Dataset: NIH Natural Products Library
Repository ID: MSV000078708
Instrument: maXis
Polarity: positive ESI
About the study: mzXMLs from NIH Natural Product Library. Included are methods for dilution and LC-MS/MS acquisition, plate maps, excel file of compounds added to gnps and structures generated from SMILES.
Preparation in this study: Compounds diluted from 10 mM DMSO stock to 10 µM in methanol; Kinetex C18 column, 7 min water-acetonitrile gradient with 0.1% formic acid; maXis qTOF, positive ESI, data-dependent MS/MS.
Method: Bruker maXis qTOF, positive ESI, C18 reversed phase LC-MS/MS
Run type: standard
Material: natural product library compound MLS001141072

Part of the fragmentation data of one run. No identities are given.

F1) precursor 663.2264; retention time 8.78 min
peak 327.0781 I=49, peak 383.1405 I=69, peak 384.1460 I=18, peak 439.2031 I=80, peak 440.2059 I=30, peak 495.2655 I=100, peak 496.2671 I=29, peak 551.3291 I=46, peak 552.3325 I=14, peak 661.4661 I=15

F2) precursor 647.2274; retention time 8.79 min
peak 175.0407 I=32, peak 197.9749 I=24, peak 267.9616 I=27, peak 311.0669 I=37, peak 518.3013 I=36, peak 535.3194 I=100, peak 576.4128 I=24, peak 586.4624 I=29, peak 605.3538 I=24, peak 645.4946 I=51

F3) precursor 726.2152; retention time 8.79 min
peak 685.4378 I=100, peak 686.4400 I=44, peak 687.4426 I=11, peak 688.4457 I=2

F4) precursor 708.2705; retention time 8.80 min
peak 327.0838 I=31, peak 439.2005 I=43, peak 495.2676 I=73, peak 496.2725 I=45, peak 551.3311 I=78, peak 552.3310 I=51, peak 607.3889 I=100, peak 608.3901 I=36, peak 705.4686 I=30, peak 705.5008 I=30

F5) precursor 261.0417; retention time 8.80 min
peak 160.1135 I=92, peak 219.0890 I=100, peak 219.1155 I=87, peak 230.0856 I=83, peak 231.1041 I=79, peak 245.1135 I=94, peak 259.1057 I=83

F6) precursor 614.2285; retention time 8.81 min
peak 122.0978 I=25, peak 232.0731 I=26, peak 245.0945 I=24, peak 260.9251 I=28, peak 390.1863 I=100, peak 455.1645 I=26, peak 502.3136 I=97, peak 503.2772 I=37, peak 558.3734 I=43, peak 602.6366 I=26

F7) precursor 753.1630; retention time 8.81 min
peak 685.4331 I=100, peak 686.4373 I=73, peak 687.4440 I=33, peak 693.3433 I=19, peak 695.3567 I=16, peak 696.3599 I=21, peak 709.3796 I=82, peak 710.3821 I=54, peak 711.3823 I=83, peak 712.3851 I=30

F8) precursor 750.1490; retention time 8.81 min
peak 685.4291 I=52, peak 686.4391 I=17, peak 693.3435 I=19, peak 694.3575 I=14, peak 695.3572 I=13, peak 709.3820 I=100, peak 710.3812 I=67, peak 711.3807 I=46, peak 712.3859 I=39, peak 713.3795 I=8

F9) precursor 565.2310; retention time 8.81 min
peak 135.0039 I=28, peak 148.9200 I=24, peak 158.9660 I=29, peak 226.9802 I=35, peak 283.2819 I=24, peak 399.7482 I=26, peak 562.1705 I=27, peak 562.4065 I=40, peak 563.3781 I=100, peak 563.5729 I=33

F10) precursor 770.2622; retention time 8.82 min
peak 108.0806 I=100, peak 109.0794 I=8, peak 158.9604 I=6, peak 226.9520 I=14, peak 351.7473 I=6, peak 439.2028 I=7, peak 495.2664 I=7, peak 551.3431 I=7, peak 685.4382 I=12, peak 686.4381 I=8

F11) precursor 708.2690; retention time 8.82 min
peak 226.9472 I=24, peak 383.1385 I=47, peak 439.2023 I=42, peak 440.2020 I=23, peak 495.2650 I=100, peak 496.2668 I=41, peak 551.3316 I=51, peak 552.3396 I=53, peak 607.3859 I=41, peak 608.3979 I=31

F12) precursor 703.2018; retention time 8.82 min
peak 158.9776 I=43, peak 226.9506 I=47, peak 439.2151 I=42, peak 459.3148 I=45, peak 495.2656 I=34, peak 685.4255 I=35, peak 699.4695 I=35, peak 700.4791 I=31, peak 701.4105 I=47, peak 701.5113 I=100

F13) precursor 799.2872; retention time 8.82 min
peak 133.0767 I=9, peak 134.0985 I=16, peak 136.1120 I=100, peak 137.1081 I=54, peak 184.8812 I=9, peak 302.1513 I=9, peak 467.8116 I=10, peak 495.2772 I=9, peak 540.3345 I=9, peak 607.3738 I=12

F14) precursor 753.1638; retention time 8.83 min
peak 584.3934 I=26, peak 685.4292 I=100, peak 686.4366 I=65, peak 693.3482 I=19, peak 695.3461 I=17, peak 696.5146 I=21, peak 709.3805 I=60, peak 710.3854 I=54, peak 711.3785 I=55, peak 712.3791 I=29

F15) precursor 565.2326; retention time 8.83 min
peak 139.0360 I=13, peak 181.9853 I=13, peak 226.8353 I=13, peak 226.9459 I=17, peak 282.2817 I=11, peak 322.1489 I=11, peak 413.2613 I=12, peak 458.4721 I=15, peak 562.3929 I=21, peak 563.3710 I=100

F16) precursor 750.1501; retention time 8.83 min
peak 487.1930 I=11, peak 521.2154 I=14, peak 685.4353 I=56, peak 686.4303 I=23, peak 693.3425 I=19, peak 696.3535 I=10, peak 709.3781 I=100, peak 710.3832 I=67, peak 711.3806 I=60, peak 712.3770 I=31

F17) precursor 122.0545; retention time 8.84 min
peak 104.0496 I=35, peak 106.0642 I=81, peak 107.0705 I=100, peak 108.0735 I=25, peak 120.0823 I=36

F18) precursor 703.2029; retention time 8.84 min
peak 162.9983 I=54, peak 226.9469 I=50, peak 432.2334 I=45, peak 432.2634 I=44, peak 439.1970 I=36, peak 459.3109 I=63, peak 495.2624 I=38, peak 663.4486 I=40, peak 701.4143 I=80, peak 701.5041 I=100

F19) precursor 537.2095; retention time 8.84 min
peak 162.9432 I=68, peak 171.0652 I=62, peak 197.9725 I=58, peak 219.1084 I=59, peak 226.9522 I=85, peak 261.1233 I=71, peak 282.2752 I=61, peak 318.7855 I=61, peak 360.3043 I=58, peak 535.3240 I=100

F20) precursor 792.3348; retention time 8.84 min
peak 130.1582 I=100, peak 131.1598 I=16, peak 226.9462 I=25, peak 400.0808 I=17, peak 460.2936 I=16, peak 685.4333 I=16, peak 686.4313 I=19, peak 687.4321 I=28, peak 789.5486 I=24, peak 790.5347 I=34

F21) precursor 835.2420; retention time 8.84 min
peak 160.1000 I=10, peak 172.1087 I=18, peak 173.0771 I=100, peak 174.0790 I=17, peak 175.1230 I=43, peak 226.9517 I=23, peak 685.4296 I=10, peak 831.6053 I=17, peak 832.5919 I=16, peak 833.5965 I=19

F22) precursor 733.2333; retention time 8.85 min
peak 158.9713 I=25, peak 279.0839 I=38, peak 297.1064 I=38, peak 439.1864 I=24, peak 562.3312 I=23, peak 673.4728 I=59, peak 687.4370 I=32, peak 688.4425 I=100, peak 689.4365 I=29, peak 730.5084 I=24

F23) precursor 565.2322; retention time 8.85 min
peak 158.9609 I=58, peak 179.9132 I=18, peak 202.0429 I=18, peak 226.9518 I=25, peak 265.1107 I=16, peak 399.2377 I=18, peak 427.2070 I=18, peak 499.3495 I=17, peak 562.3574 I=16, peak 563.3760 I=100

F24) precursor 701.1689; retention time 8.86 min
peak 158.9670 I=36, peak 226.9517 I=100, peak 257.1245 I=33, peak 319.1261 I=36, peak 330.7980 I=38, peak 565.4169 I=42, peak 640.4810 I=43, peak 686.4415 I=55, peak 699.5377 I=42, peak 699.5779 I=37

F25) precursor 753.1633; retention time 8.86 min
peak 228.1375 I=23, peak 584.3909 I=37, peak 685.4321 I=100, peak 686.4366 I=80, peak 687.4377 I=26, peak 693.3436 I=27, peak 696.5183 I=34, peak 709.3770 I=68, peak 710.3812 I=95, peak 711.3745 I=85

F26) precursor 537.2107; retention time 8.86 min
peak 153.0747 I=88, peak 158.9714 I=80, peak 197.9639 I=84, peak 220.1085 I=96, peak 359.0251 I=80, peak 378.3069 I=80, peak 399.2695 I=75, peak 534.3188 I=100, peak 534.3486 I=82, peak 535.3752 I=90

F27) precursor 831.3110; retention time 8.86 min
peak 128.0017 I=16, peak 172.1132 I=40, peak 173.0762 I=100, peak 221.0800 I=19, peak 607.3320 I=28, peak 685.4391 I=22, peak 719.4600 I=18, peak 719.4825 I=17, peak 720.4363 I=17, peak 720.4804 I=20

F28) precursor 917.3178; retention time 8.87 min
peak 226.9502 I=64, peak 252.1768 I=45, peak 253.1649 I=53, peak 259.0915 I=50, peak 287.0958 I=63, peak 305.1040 I=100, peak 333.0925 I=65, peak 685.4208 I=55, peak 857.6006 I=46, peak 915.6553 I=57

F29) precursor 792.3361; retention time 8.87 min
peak 121.0002 I=10, peak 130.1586 I=100, peak 131.1571 I=14, peak 134.0934 I=13, peak 207.0985 I=12, peak 226.9510 I=23, peak 617.3865 I=10, peak 788.5377 I=13, peak 789.5626 I=13, peak 790.5522 I=21

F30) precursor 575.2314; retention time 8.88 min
peak 158.9713 I=25, peak 215.1230 I=20, peak 230.9274 I=20, peak 242.9576 I=18, peak 343.2865 I=18, peak 351.1729 I=29, peak 364.0201 I=18, peak 463.3053 I=100, peak 464.3126 I=41, peak 509.0426 I=21

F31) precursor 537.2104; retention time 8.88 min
peak 158.9626 I=67, peak 196.9769 I=85, peak 199.1006 I=66, peak 202.0145 I=72, peak 215.0938 I=69, peak 241.2296 I=72, peak 308.1894 I=100, peak 320.1837 I=69, peak 326.3171 I=81, peak 534.3539 I=67

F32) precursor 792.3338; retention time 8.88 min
peak 130.1573 I=100, peak 251.0864 I=15, peak 371.1647 I=18, peak 551.3098 I=17, peak 618.3954 I=15, peak 685.4299 I=28, peak 686.4343 I=15, peak 789.5493 I=14, peak 790.5272 I=20, peak 790.5776 I=15

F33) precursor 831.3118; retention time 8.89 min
peak 109.1044 I=26, peak 172.1128 I=44, peak 173.0765 I=100, peak 266.9951 I=31, peak 291.0651 I=26, peak 355.0667 I=36, peak 551.2755 I=27, peak 719.4589 I=51, peak 828.5413 I=33, peak 829.5676 I=62

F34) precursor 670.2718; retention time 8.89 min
peak 243.9389 I=31, peak 283.2595 I=56, peak 311.2943 I=82, peak 312.3015 I=26, peak 340.1885 I=29, peak 446.2402 I=54, peak 447.2552 I=36, peak 558.3691 I=100, peak 559.3769 I=54, peak 560.3786 I=33

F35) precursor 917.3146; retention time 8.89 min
peak 158.9637 I=50, peak 255.1787 I=61, peak 291.0854 I=56, peak 305.0960 I=78, peak 333.0988 I=81, peak 351.1111 I=74, peak 371.1702 I=83, peak 407.1775 I=55, peak 745.4720 I=100, peak 915.6685 I=61

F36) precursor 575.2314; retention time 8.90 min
peak 333.1702 I=8, peak 351.1760 I=38, peak 352.1865 I=9, peak 371.1661 I=8, peak 463.3019 I=100, peak 464.3055 I=40, peak 465.3058 I=8, peak 466.3211 I=7, peak 509.3771 I=6, peak 573.4352 I=10

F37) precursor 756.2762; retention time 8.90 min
peak 320.1469 I=46, peak 420.1759 I=45, peak 472.2671 I=60, peak 473.2705 I=50, peak 584.3907 I=100, peak 644.4070 I=56, peak 685.4339 I=67, peak 686.4354 I=51, peak 696.5199 I=46, peak 711.3798 I=45

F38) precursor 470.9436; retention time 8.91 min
peak 116.0538 I=90, peak 129.9855 I=22, peak 172.1128 I=100, peak 173.1216 I=21, peak 205.9773 I=26, peak 286.0480 I=22, peak 328.2942 I=20, peak 368.4349 I=22, peak 469.3220 I=30, peak 469.3765 I=57

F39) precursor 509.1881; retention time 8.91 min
peak 126.0881 I=71, peak 156.9902 I=62, peak 172.1150 I=100, peak 251.2106 I=54, peak 317.1710 I=54, peak 377.1659 I=59, peak 469.3419 I=69, peak 476.7940 I=57, peak 506.3334 I=54, peak 507.3280 I=78

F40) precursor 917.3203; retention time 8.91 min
peak 252.1303 I=53, peak 259.0915 I=50, peak 287.0892 I=100, peak 305.0971 I=70, peak 323.1132 I=54, peak 372.1791 I=59, peak 633.3594 I=62, peak 855.5854 I=63, peak 857.5922 I=91, peak 914.5906 I=71

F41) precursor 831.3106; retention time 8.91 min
peak 173.0763 I=72, peak 221.0840 I=42, peak 226.9520 I=43, peak 477.2244 I=45, peak 607.3325 I=100, peak 719.4777 I=82, peak 720.4738 I=61, peak 768.5321 I=46, peak 828.5613 I=47, peak 829.5800 I=67

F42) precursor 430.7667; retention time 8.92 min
peak 158.9630 I=85, peak 184.8887 I=27, peak 203.0541 I=34, peak 220.8947 I=22, peak 296.1125 I=20, peak 311.2948 I=100, peak 312.2996 I=51, peak 374.2262 I=27, peak 428.3333 I=27, peak 429.2413 I=31

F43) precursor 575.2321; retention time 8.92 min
peak 158.9675 I=4, peak 333.1676 I=6, peak 351.1761 I=38, peak 352.1815 I=5, peak 463.3031 I=100, peak 464.3075 I=39, peak 465.3098 I=11, peak 573.4027 I=8, peak 573.4218 I=6, peak 573.4307 I=5

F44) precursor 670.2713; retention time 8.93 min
peak 226.9466 I=35, peak 283.2617 I=30, peak 311.3024 I=30, peak 316.1069 I=18, peak 334.1323 I=31, peak 428.2454 I=23, peak 446.2541 I=100, peak 447.2549 I=21, peak 558.3752 I=79, peak 559.3836 I=41

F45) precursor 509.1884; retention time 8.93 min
peak 152.9896 I=71, peak 191.1009 I=80, peak 246.0717 I=81, peak 323.1835 I=88, peak 360.1637 I=71, peak 370.2008 I=85, peak 407.2018 I=68, peak 442.3072 I=68, peak 469.3337 I=100, peak 507.3819 I=78

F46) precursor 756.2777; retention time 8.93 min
peak 226.9501 I=52, peak 274.1417 I=48, peak 472.2646 I=54, peak 584.3953 I=98, peak 685.4256 I=64, peak 686.4507 I=70, peak 696.3587 I=62, peak 696.5327 I=57, peak 697.5212 I=52, peak 711.3719 I=100

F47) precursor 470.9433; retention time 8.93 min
peak 107.0691 I=18, peak 116.0201 I=20, peak 116.0527 I=25, peak 128.1391 I=16, peak 135.0021 I=21, peak 172.1154 I=100, peak 173.1208 I=16, peak 338.2630 I=21, peak 469.3166 I=15, peak 469.3784 I=20

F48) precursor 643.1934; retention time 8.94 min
peak 143.1412 I=13, peak 229.0518 I=12, peak 240.9591 I=25, peak 283.2593 I=18, peak 463.2979 I=15, peak 464.3035 I=20, peak 529.3677 I=14, peak 575.4301 I=100, peak 576.4334 I=39, peak 577.4202 I=19

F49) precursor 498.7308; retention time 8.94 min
peak 138.1211 I=25, peak 158.9636 I=100, peak 162.9471 I=25, peak 175.0358 I=23, peak 226.9539 I=53, peak 270.1006 I=24, peak 302.2147 I=26, peak 335.1295 I=24, peak 345.7089 I=26, peak 432.2188 I=30

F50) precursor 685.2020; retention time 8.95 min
peak 158.9644 I=56, peak 216.1467 I=46, peak 225.0453 I=55, peak 226.9519 I=89, peak 335.2081 I=46, peak 341.0128 I=46, peak 342.0215 I=54, peak 355.0753 I=100, peak 359.0243 I=45, peak 575.4207 I=49

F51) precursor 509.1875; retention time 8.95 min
peak 128.1485 I=100, peak 129.9846 I=88, peak 156.0842 I=98, peak 186.0956 I=92, peak 283.8181 I=100, peak 324.1994 I=80, peak 369.2119 I=86, peak 379.8039 I=96, peak 447.9491 I=80, peak 507.2768 I=84

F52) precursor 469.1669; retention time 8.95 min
peak 107.0728 I=24, peak 117.0539 I=30, peak 120.8343 I=32, peak 172.1151 I=100, peak 199.0025 I=26, peak 268.0250 I=32, peak 301.2247 I=26, peak 319.0107 I=28, peak 329.1974 I=24, peak 390.8525 I=29

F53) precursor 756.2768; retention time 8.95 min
peak 158.9610 I=55, peak 217.0988 I=64, peak 274.1421 I=87, peak 584.3803 I=52, peak 644.4077 I=60, peak 673.4475 I=53, peak 695.3359 I=48, peak 711.3806 I=100, peak 712.3854 I=76, peak 753.4392 I=54

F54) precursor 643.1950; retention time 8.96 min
peak 129.9846 I=10, peak 158.9604 I=11, peak 230.9283 I=10, peak 371.1591 I=11, peak 372.1622 I=11, peak 463.2986 I=20, peak 529.3381 I=11, peak 575.4264 I=100, peak 576.4297 I=54, peak 605.3581 I=17

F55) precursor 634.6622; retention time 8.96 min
peak 158.9642 I=82, peak 158.9820 I=32, peak 159.9698 I=26, peak 226.9498 I=100, peak 294.9261 I=26, peak 354.6536 I=35, peak 429.8494 I=31, peak 565.4413 I=29, peak 620.0669 I=31, peak 632.8955 I=28

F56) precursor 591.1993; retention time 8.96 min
peak 97.1091 I=41, peak 184.8893 I=44, peak 237.1856 I=42, peak 240.9568 I=58, peak 265.1844 I=62, peak 281.2988 I=55, peak 545.3855 I=45, peak 588.2994 I=42, peak 589.4272 I=100, peak 589.4660 I=81

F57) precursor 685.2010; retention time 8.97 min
peak 149.0423 I=45, peak 207.0301 I=60, peak 221.0841 I=56, peak 225.0434 I=53, peak 226.9465 I=50, peak 267.0050 I=100, peak 285.0110 I=44, peak 341.0076 I=51, peak 342.0325 I=49, peak 359.0275 I=68

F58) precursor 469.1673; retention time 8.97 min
peak 114.1360 I=16, peak 116.0531 I=77, peak 129.9841 I=25, peak 134.9201 I=12, peak 140.9364 I=12, peak 172.1135 I=100, peak 172.9892 I=13, peak 184.1315 I=12, peak 399.1936 I=12, peak 446.8570 I=14

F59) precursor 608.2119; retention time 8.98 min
peak 283.2604 I=56, peak 286.0141 I=57, peak 301.0310 I=53, peak 317.0510 I=74, peak 333.0692 I=53, peak 335.0609 I=100, peak 565.2770 I=90, peak 566.2805 I=78, peak 605.4185 I=82, peak 606.3863 I=56

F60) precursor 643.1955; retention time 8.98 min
peak 206.8435 I=21, peak 283.2610 I=37, peak 371.1645 I=34, peak 463.2953 I=38, peak 464.2963 I=22, peak 562.4136 I=20, peak 575.4232 I=100, peak 576.4271 I=49, peak 577.4281 I=21, peak 640.4446 I=24

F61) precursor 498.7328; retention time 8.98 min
peak 147.1299 I=35, peak 156.9476 I=29, peak 158.9613 I=100, peak 226.9521 I=80, peak 252.8674 I=29, peak 383.9251 I=29, peak 429.8188 I=29, peak 430.7931 I=35, peak 496.3232 I=33, peak 496.8216 I=35

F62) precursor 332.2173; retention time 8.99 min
peak 119.0877 I=44, peak 128.9536 I=27, peak 212.2339 I=32, peak 233.0920 I=34, peak 240.2677 I=100, peak 241.2697 I=30, peak 255.0992 I=32, peak 258.1121 I=26, peak 259.7807 I=26, peak 314.1191 I=27

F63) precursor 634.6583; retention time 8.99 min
peak 158.9626 I=82, peak 187.1198 I=20, peak 226.9508 I=100, peak 252.9674 I=21, peak 283.2612 I=39, peak 311.2964 I=22, peak 363.7998 I=22, peak 404.6842 I=23, peak 430.8221 I=20, peak 430.9088 I=25

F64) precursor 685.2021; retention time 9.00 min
peak 130.1589 I=63, peak 149.0487 I=77, peak 207.0298 I=100, peak 225.0399 I=65, peak 226.9610 I=50, peak 343.0406 I=54, peak 355.0719 I=64, peak 359.0255 I=99, peak 429.1009 I=60, peak 630.3832 I=54

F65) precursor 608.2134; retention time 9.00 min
peak 300.0296 I=34, peak 301.0251 I=51, peak 316.0585 I=51, peak 317.0530 I=92, peak 333.0711 I=30, peak 334.0677 I=36, peak 335.0660 I=100, peak 523.2184 I=46, peak 564.2672 I=33, peak 565.2702 I=37

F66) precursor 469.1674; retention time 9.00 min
peak 116.0532 I=47, peak 129.9852 I=51, peak 149.0292 I=21, peak 164.9136 I=22, peak 172.1137 I=100, peak 173.1155 I=22, peak 230.1063 I=19, peak 301.1935 I=21, peak 362.1252 I=24, peak 428.2990 I=20

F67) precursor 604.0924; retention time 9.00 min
peak 299.0279 I=19, peak 315.0555 I=100, peak 317.0544 I=35, peak 331.1465 I=19, peak 333.0673 I=66, peak 334.0700 I=26, peak 335.0616 I=54, peak 563.2651 I=88, peak 564.2781 I=43, peak 565.2644 I=51

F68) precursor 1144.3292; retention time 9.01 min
peak 161.1096 I=47, peak 226.9478 I=100, peak 244.9386 I=52, peak 265.9568 I=58, peak 355.0742 I=46, peak 375.1287 I=47, peak 613.4827 I=55, peak 770.8683 I=53, peak 866.5125 I=46, peak 1023.9439 I=61

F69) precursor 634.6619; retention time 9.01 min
peak 158.9648 I=100, peak 164.1426 I=32, peak 191.0121 I=29, peak 226.9513 I=98, peak 226.9861 I=33, peak 227.9496 I=29, peak 326.3038 I=32, peak 380.2422 I=29, peak 474.3096 I=38, peak 573.4295 I=32

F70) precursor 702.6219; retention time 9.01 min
peak 122.0963 I=33, peak 158.9630 I=79, peak 226.9503 I=100, peak 246.1144 I=17, peak 252.2281 I=18, peak 265.9774 I=15, peak 333.0685 I=16, peak 464.2709 I=16, peak 565.3932 I=16, peak 669.9896 I=16

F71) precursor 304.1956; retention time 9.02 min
peak 128.9541 I=14, peak 146.9518 I=15, peak 196.0931 I=15, peak 211.7624 I=12, peak 212.2341 I=100, peak 213.2348 I=17, peak 244.1015 I=14, peak 274.1082 I=17, peak 275.1538 I=14, peak 276.1352 I=14

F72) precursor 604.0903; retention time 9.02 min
peak 299.0240 I=28, peak 301.0286 I=30, peak 315.0563 I=74, peak 317.0530 I=33, peak 333.0668 I=100, peak 334.0735 I=22, peak 335.0685 I=36, peak 563.2684 I=79, peak 564.2725 I=48, peak 565.2700 I=50

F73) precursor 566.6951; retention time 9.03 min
peak 158.9658 I=54, peak 185.8919 I=17, peak 226.9518 I=100, peak 255.8700 I=19, peak 265.9645 I=18, peak 284.3414 I=16, peak 340.2045 I=17, peak 563.3858 I=42, peak 563.7003 I=17, peak 564.3972 I=25

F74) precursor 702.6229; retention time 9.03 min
peak 122.0954 I=16, peak 158.9641 I=43, peak 226.9526 I=100, peak 250.8834 I=12, peak 283.1914 I=11, peak 306.1258 I=11, peak 439.3008 I=11, peak 594.3912 I=11, peak 669.4478 I=18, peak 699.4855 I=11

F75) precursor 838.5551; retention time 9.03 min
peak 158.9643 I=27, peak 185.8865 I=10, peak 226.9505 I=100, peak 294.9383 I=15, peak 329.2298 I=12, peak 362.9219 I=20, peak 379.9177 I=10, peak 401.9477 I=10, peak 430.9131 I=11, peak 835.5347 I=9

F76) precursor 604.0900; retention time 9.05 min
peak 191.1430 I=25, peak 299.0261 I=47, peak 315.0570 I=84, peak 317.0526 I=31, peak 333.0663 I=81, peak 334.0673 I=24, peak 335.0673 I=37, peak 521.2272 I=28, peak 563.2723 I=100, peak 565.2729 I=38

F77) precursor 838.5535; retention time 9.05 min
peak 158.9642 I=34, peak 173.0703 I=10, peak 178.1324 I=11, peak 226.9491 I=100, peak 289.1308 I=13, peak 294.9392 I=12, peak 362.9278 I=19, peak 430.9084 I=11, peak 465.2327 I=10, peak 565.1100 I=9

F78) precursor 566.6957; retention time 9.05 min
peak 122.1023 I=16, peak 158.9639 I=91, peak 175.1486 I=15, peak 184.8876 I=15, peak 226.9503 I=100, peak 278.1600 I=15, peak 283.2553 I=15, peak 502.8937 I=15, peak 563.3700 I=47, peak 564.3793 I=34

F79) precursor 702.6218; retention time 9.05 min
peak 116.0819 I=10, peak 122.0994 I=16, peak 158.9632 I=70, peak 210.1265 I=10, peak 226.9522 I=100, peak 280.1586 I=10, peak 294.9423 I=12, peak 299.9379 I=10, peak 430.9005 I=11, peak 658.3929 I=10

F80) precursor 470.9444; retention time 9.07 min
peak 116.0529 I=100, peak 117.0557 I=13, peak 118.0538 I=11, peak 129.9870 I=18, peak 130.9873 I=11, peak 158.9560 I=14, peak 172.1155 I=92, peak 173.1169 I=14, peak 204.0858 I=11, peak 242.9830 I=15

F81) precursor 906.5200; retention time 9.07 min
peak 156.0769 I=13, peak 158.9619 I=43, peak 226.9511 I=100, peak 228.9563 I=13, peak 281.0688 I=13, peak 285.1007 I=12, peak 362.9272 I=29, peak 430.9062 I=37, peak 498.9135 I=15, peak 904.6155 I=16

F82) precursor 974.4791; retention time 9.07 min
peak 158.9642 I=18, peak 159.9750 I=11, peak 226.9509 I=100, peak 362.9270 I=30, peak 430.9118 I=31, peak 549.3757 I=11, peak 634.8928 I=14, peak 690.4109 I=13, peak 971.7068 I=11, peak 972.7341 I=11

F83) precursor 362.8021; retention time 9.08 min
peak 107.0726 I=26, peak 158.9692 I=100, peak 184.0995 I=38, peak 212.2343 I=32, peak 226.9535 I=33, peak 237.2434 I=26, peak 242.0994 I=31, peak 243.2032 I=21, peak 333.1773 I=27, peak 360.1086 I=18

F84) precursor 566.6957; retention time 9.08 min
peak 158.9621 I=100, peak 159.9695 I=20, peak 190.9787 I=15, peak 226.9506 I=78, peak 227.9643 I=31, peak 293.0997 I=15, peak 310.3018 I=19, peak 563.3802 I=20, peak 564.3745 I=40, peak 564.6564 I=16

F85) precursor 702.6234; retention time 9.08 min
peak 122.0956 I=22, peak 158.9629 I=51, peak 174.9427 I=12, peak 179.1214 I=13, peak 223.9880 I=11, peak 226.9507 I=100, peak 359.6971 I=10, peak 362.9223 I=13, peak 595.5472 I=10, peak 669.4753 I=11

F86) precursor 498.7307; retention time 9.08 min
peak 103.9062 I=19, peak 129.9798 I=19, peak 158.9640 I=100, peak 162.9435 I=18, peak 184.8781 I=20, peak 226.9528 I=49, peak 227.9602 I=24, peak 371.1681 I=18, peak 410.9229 I=22, peak 479.2401 I=21

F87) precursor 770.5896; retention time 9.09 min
peak 142.8952 I=9, peak 148.9197 I=9, peak 157.1239 I=9, peak 158.9637 I=32, peak 226.9489 I=100, peak 227.9540 I=11, peak 362.9227 I=33, peak 565.1080 I=10, peak 571.3568 I=9, peak 767.5936 I=9

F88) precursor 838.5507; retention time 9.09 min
peak 158.9622 I=39, peak 226.9494 I=100, peak 227.0367 I=9, peak 228.9540 I=8, peak 294.9366 I=29, peak 305.9961 I=8, peak 360.3466 I=9, peak 362.9244 I=26, peak 430.9154 I=16, peak 790.4805 I=9

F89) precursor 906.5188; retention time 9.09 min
peak 106.9593 I=13, peak 158.9657 I=29, peak 226.9516 I=100, peak 294.9399 I=18, peak 311.2911 I=16, peak 326.9040 I=12, peak 349.1265 I=13, peak 362.9222 I=36, peak 430.9139 I=54, peak 437.1876 I=12

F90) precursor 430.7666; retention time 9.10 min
peak 134.0660 I=26, peak 137.8253 I=37, peak 158.9617 I=100, peak 161.1064 I=25, peak 211.1016 I=25, peak 226.9526 I=39, peak 309.2744 I=37, peak 311.2895 I=83, peak 312.2927 I=54, peak 313.2979 I=25

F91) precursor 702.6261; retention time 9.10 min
peak 141.8475 I=8, peak 158.9631 I=62, peak 179.1103 I=9, peak 226.9501 I=100, peak 362.8701 I=10, peak 362.9194 I=12, peak 375.1785 I=12, peak 431.2459 I=12, peak 545.3912 I=9, peak 670.8990 I=9

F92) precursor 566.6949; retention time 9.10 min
peak 117.8787 I=14, peak 123.0955 I=17, peak 158.9619 I=76, peak 226.9514 I=100, peak 227.9587 I=20, peak 267.2698 I=20, peak 282.2737 I=32, peak 282.3022 I=18, peak 563.3737 I=33, peak 563.8585 I=18

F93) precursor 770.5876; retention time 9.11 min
peak 129.9908 I=13, peak 158.9631 I=49, peak 200.8618 I=7, peak 226.9501 I=100, peak 294.9410 I=8, peak 362.9247 I=17, peak 362.9725 I=9, peak 565.1187 I=13, peak 701.5122 I=7, peak 711.1180 I=9

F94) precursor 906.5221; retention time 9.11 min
peak 158.9630 I=22, peak 226.9499 I=100, peak 227.9509 I=13, peak 294.9363 I=17, peak 320.8676 I=16, peak 362.9262 I=64, peak 430.9141 I=34, peak 566.8906 I=22, peak 901.0023 I=12, peak 904.6218 I=14

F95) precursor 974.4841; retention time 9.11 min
peak 158.9609 I=41, peak 226.9494 I=100, peak 289.1190 I=17, peak 362.7412 I=17, peak 362.9244 I=91, peak 391.1262 I=16, peak 430.9138 I=61, peak 431.9094 I=26, peak 498.8994 I=40, peak 792.5783 I=20

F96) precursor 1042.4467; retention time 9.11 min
peak 158.9640 I=34, peak 226.9502 I=100, peak 294.9317 I=16, peak 329.0767 I=15, peak 362.9225 I=71, peak 404.1996 I=16, peak 414.3584 I=15, peak 430.9131 I=22, peak 498.8889 I=20, peak 499.9073 I=15

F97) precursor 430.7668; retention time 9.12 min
peak 120.1023 I=14, peak 150.1318 I=14, peak 158.9648 I=32, peak 159.9696 I=22, peak 205.1188 I=15, peak 232.1213 I=14, peak 284.2203 I=14, peak 310.2832 I=15, peak 311.2948 I=100, peak 312.2972 I=51

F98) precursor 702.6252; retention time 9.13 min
peak 158.9628 I=31, peak 226.9488 I=100, peak 227.9479 I=11, peak 238.9911 I=8, peak 283.1274 I=8, peak 362.9191 I=13, peak 387.2639 I=8, peak 392.2856 I=8, peak 460.3090 I=13, peak 669.4586 I=8

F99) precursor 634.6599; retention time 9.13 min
peak 141.1307 I=14, peak 158.9642 I=94, peak 226.9512 I=100, peak 283.2681 I=12, peak 333.1994 I=11, peak 362.9422 I=14, peak 366.9052 I=17, peak 473.4284 I=11, peak 521.3045 I=12, peak 604.3276 I=11

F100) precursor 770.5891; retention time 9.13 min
peak 158.9627 I=41, peak 226.9514 I=100, peak 227.9645 I=8, peak 228.9572 I=8, peak 230.9250 I=11, peak 242.9260 I=10, peak 294.9350 I=20, peak 362.9295 I=21, peak 430.9034 I=9, peak 766.8720 I=9

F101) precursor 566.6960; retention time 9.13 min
peak 95.8559 I=17, peak 103.0700 I=15, peak 158.9622 I=90, peak 226.9513 I=100, peak 228.9564 I=16, peak 282.2841 I=16, peak 309.3268 I=18, peak 311.2886 I=23, peak 563.3786 I=34, peak 564.3733 I=17

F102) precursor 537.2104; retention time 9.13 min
peak 121.1012 I=80, peak 128.9562 I=90, peak 129.9920 I=84, peak 161.9822 I=86, peak 182.8918 I=74, peak 186.9652 I=100, peak 197.9731 I=74, peak 216.9176 I=80, peak 369.2000 I=78, peak 513.6166 I=86

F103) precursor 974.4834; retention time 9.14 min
peak 158.9640 I=22, peak 176.9360 I=12, peak 226.9498 I=100, peak 294.9355 I=20, peak 351.1050 I=14, peak 358.1740 I=13, peak 362.9306 I=46, peak 396.3010 I=16, peak 430.9128 I=40, peak 608.4120 I=13

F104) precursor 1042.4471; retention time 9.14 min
peak 158.9605 I=23, peak 226.9518 I=100, peak 294.9411 I=16, peak 358.1918 I=15, peak 362.9273 I=20, peak 430.9156 I=29, peak 431.9184 I=19, peak 498.8972 I=24, peak 566.8816 I=20, peak 636.0222 I=16

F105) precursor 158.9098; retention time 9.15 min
peak 118.0629 I=40, peak 145.0744 I=100

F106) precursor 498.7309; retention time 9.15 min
peak 139.0037 I=13, peak 158.9645 I=100, peak 160.9706 I=18, peak 184.8892 I=19, peak 208.0798 I=18, peak 226.9518 I=87, peak 240.1681 I=23, peak 366.1433 I=16, peak 480.2390 I=21, peak 496.3620 I=14

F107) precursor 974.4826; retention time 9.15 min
peak 136.9813 I=22, peak 158.9609 I=54, peak 226.9524 I=100, peak 256.1693 I=23, peak 288.0923 I=21, peak 294.9325 I=21, peak 362.9202 I=42, peak 430.9148 I=51, peak 498.9016 I=21, peak 566.8851 I=36

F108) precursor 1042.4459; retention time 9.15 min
peak 194.1580 I=25, peak 222.2343 I=26, peak 226.9531 I=100, peak 294.9396 I=34, peak 362.8640 I=26, peak 362.9275 I=87, peak 458.8446 I=25, peak 498.8977 I=39, peak 566.8817 I=29, peak 635.8655 I=27

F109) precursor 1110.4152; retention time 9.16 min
peak 226.9528 I=65, peak 227.9526 I=35, peak 324.9784 I=33, peak 356.2632 I=38, peak 362.9295 I=100, peak 430.9128 I=68, peak 442.8620 I=34, peak 566.8752 I=42, peak 566.9160 I=38, peak 627.1591 I=33

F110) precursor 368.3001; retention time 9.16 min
peak 97.0953 I=100, peak 139.1093 I=76, peak 286.0992 I=70, peak 324.3103 I=84, peak 324.3472 I=82, peak 351.9486 I=54, peak 352.3893 I=24, peak 366.6729 I=78

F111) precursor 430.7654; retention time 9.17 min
peak 123.1177 I=38, peak 158.9648 I=86, peak 172.8820 I=38, peak 254.1212 I=44, peak 258.2274 I=43, peak 259.9189 I=34, peak 298.0678 I=37, peak 305.1016 I=37, peak 311.2923 I=100, peak 312.2981 I=41

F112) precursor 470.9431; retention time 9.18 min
peak 116.0556 I=36, peak 129.9932 I=33, peak 130.9868 I=34, peak 158.9639 I=34, peak 172.1189 I=100, peak 173.1176 I=28, peak 200.0561 I=32, peak 265.9637 I=31, peak 272.8138 I=30, peak 276.3130 I=27

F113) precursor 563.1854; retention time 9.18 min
peak 158.9649 I=100, peak 226.9496 I=86, peak 271.9073 I=39, peak 282.2835 I=36, peak 283.2943 I=41, peak 310.3141 I=38, peak 463.2537 I=37, peak 542.9553 I=43, peak 556.6138 I=40, peak 561.3424 I=54

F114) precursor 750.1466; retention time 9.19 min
peak 158.9612 I=29, peak 174.9319 I=27, peak 254.0799 I=34, peak 447.9013 I=30, peak 597.2671 I=31, peak 693.3463 I=51, peak 709.3729 I=100, peak 710.3753 I=65, peak 711.3767 I=61, peak 712.3879 I=32

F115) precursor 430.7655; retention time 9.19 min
peak 158.9651 I=62, peak 202.0731 I=34, peak 221.8976 I=31, peak 226.9455 I=30, peak 257.0187 I=37, peak 311.2925 I=100, peak 312.2956 I=36, peak 313.3072 I=41, peak 363.0511 I=40, peak 429.1573 I=41

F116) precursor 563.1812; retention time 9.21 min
peak 166.1210 I=38, peak 226.9518 I=46, peak 294.8453 I=42, peak 310.8600 I=44, peak 485.1376 I=38, peak 528.2998 I=58, peak 542.6321 I=42, peak 559.3760 I=37, peak 560.5251 I=38, peak 561.3864 I=100

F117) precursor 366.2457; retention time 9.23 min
peak 186.8201 I=31, peak 233.0612 I=88, peak 268.8303 I=100, peak 282.1457 I=95, peak 301.8313 I=79, peak 324.3173 I=81

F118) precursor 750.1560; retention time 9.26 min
peak 158.9689 I=62, peak 242.9236 I=42, peak 243.0508 I=50, peak 452.8137 I=39, peak 456.8291 I=46, peak 583.3935 I=49, peak 709.3824 I=41, peak 709.3917 I=100, peak 711.3763 I=57, peak 712.3754 I=40
